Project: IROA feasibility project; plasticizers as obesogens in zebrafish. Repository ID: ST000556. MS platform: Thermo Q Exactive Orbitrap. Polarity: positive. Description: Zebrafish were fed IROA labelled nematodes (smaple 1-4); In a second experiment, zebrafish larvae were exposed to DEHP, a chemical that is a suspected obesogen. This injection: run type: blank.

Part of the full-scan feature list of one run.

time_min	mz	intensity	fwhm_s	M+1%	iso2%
10.00	199.169	1.8e4	4	-	-
10.00	101.926	1.7e4	4	-	-
10.01	239.162	2.3e4	3	-	-
10.01	145.064	2.2e4	17	-	-
10.01	282.905	1.6e4	8	-	-
10.02	102.062	8.4e4	4	-	-
10.02	91.504	3.2e4	53	-	-
10.02	112.520	3.1e4	56	-	-
10.03	102.008	9.5e4	4	-	-
10.03	90.504	7.5e4	3	-	-
10.03	82.518	2.0e4	5	-	-
10.03	200.164	3.0e4	13	-	-
10.04	89.107	1.6e4	7	-	-
10.04	192.107	2.8e4	21	-	-
10.05	119.086	5.3e4	8	-	-
10.05	212.164	2.7e4	2	-	-
10.05	123.116	2.0e4	5	-	-
10.05	154.070	2.0e4	3	-	-
10.05	209.115	5.5e4	19	-	-
10.05	187.133	4.5e4	2	12	-
10.05	230.174	4.3e4	2	-	-
10.05	197.153	2.3e4	4	-	-
10.05	151.112	1.2e5	26	-	-
10.05	155.106	1.2e5	3	11	-
10.05	90.548	7.7e4	13	-	-
10.05	133.101	5.2e4	19	-	-
10.05	157.122	3.0e4	5	-	-
10.05	195.101	1.6e4	4	-	-
10.06	237.146	2.5e4	11	-	-
10.06	152.947	6.1e4	299	-	-
10.06	213.146	2.4e4	3	-	-
10.06	89.008	1.7e4	2	-	-
10.07	109.042	5.9e4	152	-	-
10.07	313.235	2.5e4	2	-	-
10.07	331.248	2.3e4	2	-	-
10.07	152.115	1.7e4	9	-	-
10.07	349.257	5.3e4	2	17	-
10.07	214.619	3.3e4	2	-	-
10.07	217.142	2.0e4	1	-	-
10.07	133.556	1.9e4	15	-	-
10.07	371.239	1.7e4	1	-	-
10.08	106.029	5.4e4	178	-	-
10.08	238.177	3.6e4	2	-	-
10.08	342.263	2.2e4	2	-	-
10.08	295.227	1.8e4	2	-	-
10.08	83.517	6.7e4	4	-	-
10.08	216.195	3.7e4	2	-	-
10.08	195.160	3.4e4	3	-	-
10.09	90.550	6.8e4	2	-	-
10.09	264.165	2.7e4	3	-	-
10.09	99.506	1.8e4	10	-	-
10.09	90.008	1.6e4	2	-	-
10.09	158.190	4.7e4	2	-	-
10.09	237.109	3.4e4	3	-	-
10.10	83.037	5.1e4	7	-	-
10.11	99.558	1.9e4	4	-	-
10.12	83.517	6.6e4	2	-	-
10.12	241.104	1.6e4	2	-	-
10.13	183.101	2.0e4	8	-	-
10.13	118.046	2.0e4	3	-	-
10.14	225.111	6.0e4	2	16	-
10.14	95.546	1.7e4	1	-	-
10.14	89.079	1.6e4	1	-	-
10.15	83.517	6.4e4	3	-	-
10.15	181.086	2.7e4	3	-	-
10.16	90.507	7.0e4	11	-	-
10.16	99.014	6.2e4	11	-	-
10.16	106.539	2.4e4	11	-	-
10.16	183.138	1.9e4	8	-	-
10.16	105.531	1.7e4	3	-	-
10.17	92.024	2.0e4	4	-	-
10.17	163.075	1.5e4	2	-	-
10.17	171.138	3.3e4	4	-	-
10.17	193.120	1.6e4	3	-	-
10.17	83.038	4.2e4	3	-	-
10.17	153.127	1.6e4	5	-	-
10.18	112.520	2.9e4	16	-	-
10.19	90.504	6.7e4	7	-	-
10.19	83.517	6.5e4	2	-	-
10.19	91.504	3.1e4	10	-	-
10.19	311.146	2.3e4	3	-	-
10.19	236.222	1.8e4	2	-	-
10.19	208.190	1.8e4	2	-	-
10.20	95.044	1.2e5	245	-	-
10.20	73.532	5.8e4	3	-	-
10.20	186.128	1.8e4	6	-	-
10.20	173.154	1.8e4	2	-	-
10.20	131.106	1.7e4	5	-	-
10.20	115.112	2.4e4	2	-	-
10.20	175.090	1.7e4	7	-	-
10.21	186.019	6.8e4	321	-	-
10.21	361.190	3.1e4	2	28	-
10.22	141.127	3.1e4	5	-	-
10.22	229.050	2.3e4	10	-	-
10.23	73.532	5.6e4	1	-	-
10.23	70.514	3.7e4	4	-	-
10.23	101.927	1.6e4	1	-	-
10.24	99.044	2.0e4	5	-	-
10.24	100.014	1.7e4	3	-	-
10.25	109.022	9.8e4	80	-	-
10.25	155.106	6.9e4	5	12	-
10.25	83.517	6.1e4	2	-	-
10.25	214.619	2.6e4	2	-	-
10.25	108.518	2.1e4	9	-	-
10.25	349.257	5.4e4	2	24	-
10.25	147.062	2.8e4	2	-	-
10.25	295.227	1.7e4	2	-	-
10.25	313.236	1.6e4	2	-	-
10.26	137.096	1.7e4	5	-	-
10.27	90.506	5.4e4	3	-	-
10.27	173.117	3.2e4	5	-	-
10.27	167.575	1.6e4	3	-	-
10.28	81.014	2.1e4	5	-	-
10.28	88.521	1.8e4	2	-	-
10.28	98.008	1.7e4	14	-	-
10.28	114.026	1.8e4	3	-	-
10.29	181.086	2.5e4	3	-	-
10.29	127.989	1.6e4	4	-	-
10.29	123.045	2.1e4	5	-	-
10.29	223.131	1.5e4	4	-	-
10.29	90.506	7.0e4	4	-	-
10.29	73.532	7.0e4	4	-	-
10.29	141.071	4.7e4	323	-	-
10.29	183.101	2.1e4	3	-	-
10.29	167.107	1.9e4	5	-	-
10.29	179.063	1.6e4	6	-	-
10.30	111.537	1.0e5	252	-	-
10.30	82.019	3.6e4	6	-	-
10.30	111.519	3.4e4	78	-	-
10.31	163.562	1.8e4	4	-	-
10.32	94.546	1.0e5	261	-	-
10.32	114.558	2.3e4	1	-	-
10.32	83.039	1.8e4	3	-	-
10.32	123.545	1.6e4	2	-	-
10.33	119.086	6.6e4	6	-	-
10.33	102.060	1.0e5	5	-	-
10.33	90.506	5.7e4	6	-	-
10.33	147.080	3.5e4	4	-	-
10.33	82.519	2.5e4	11	-	-
10.33	81.539	2.1e4	5	-	-
10.34	103.031	1.3e5	237	10	-
10.34	83.517	6.8e4	6	-	-
10.34	165.090	5.1e4	5	-	-
10.34	152.054	1.7e4	4	-	-
10.34	143.049	1.6e4	3	-	-
10.34	113.518	1.6e4	5	-	-
10.34	91.524	8.9e4	31	-	-
10.34	73.532	6.6e4	3	-	-
10.34	171.116	2.2e4	2	-	-
10.35	90.503	7.0e4	2	-	-
10.35	99.506	2.0e4	4	-	-
10.35	81.501	1.8e4	2	-	-
10.35	102.007	9.9e4	4	-	-
10.35	237.147	3.9e4	3	-	-
10.36	500.379	1.1e5	5	28	-
10.36	483.351	3.5e4	5	28	-
10.36	108.518	2.1e4	2	-	-
10.36	83.517	7.3e4	2	-	-
10.36	227.128	4.4e4	2	-	-
10.36	311.146	3.8e4	3	-	-
10.36	171.138	3.2e4	5	-	-
10.36	211.133	2.8e4	5	-	-
10.36	251.162	1.9e4	5	-	-
10.36	153.127	1.8e4	5	-	-
10.36	277.141	1.6e4	2	-	-
10.37	83.037	4.9e4	20	-	-
10.37	228.159	1.6e4	3	-	-
10.37	90.549	7.2e4	6	-	-
10.37	505.334	3.2e4	4	-	-
10.37	213.147	2.6e4	3	-	-
10.38	195.083	2.0e4	2	-	-
10.38	169.009	1.6e4	2	-	-
10.38	204.102	1.6e4	4	-	-
10.39	115.050	1.6e4	17	-	-
10.39	113.017	5.8e4	87	-	-
10.39	100.533	1.9e4	9	-	-
10.39	269.135	1.6e4	2	-	-
10.40	427.264	9.4e4	2	24	-
10.40	73.532	5.9e4	3	-	-
10.40	222.118	1.9e4	2	-	-
10.40	387.274	7.4e4	2	27	-
10.40	242.632	2.4e4	2	-	-
10.40	99.558	2.0e4	8	-	-
10.41	308.243	7.2e4	4	-	-
10.42	313.198	9.7e4	5	18	-
10.42	90.502	5.9e4	2	-	-
10.42	91.529	2.4e4	2	-	-
10.43	83.517	6.3e4	4	-	-
10.43	123.116	2.2e4	2	-	-
10.43	73.532	6.6e4	3	-	-
10.44	90.008	1.9e4	7	-	-
10.44	253.178	1.6e4	4	-	-
10.44	81.501	1.6e4	1	-	-
10.45	81.014	2.5e4	3	-	-
10.45	83.039	1.8e4	2	-	-
10.45	99.014	5.8e4	20	-	-
10.45	112.520	3.2e4	9	-	-
10.46	169.075	5.0e4	2	-	-
10.46	157.122	3.7e4	6	-	-
10.46	130.492	2.7e4	86	-	-
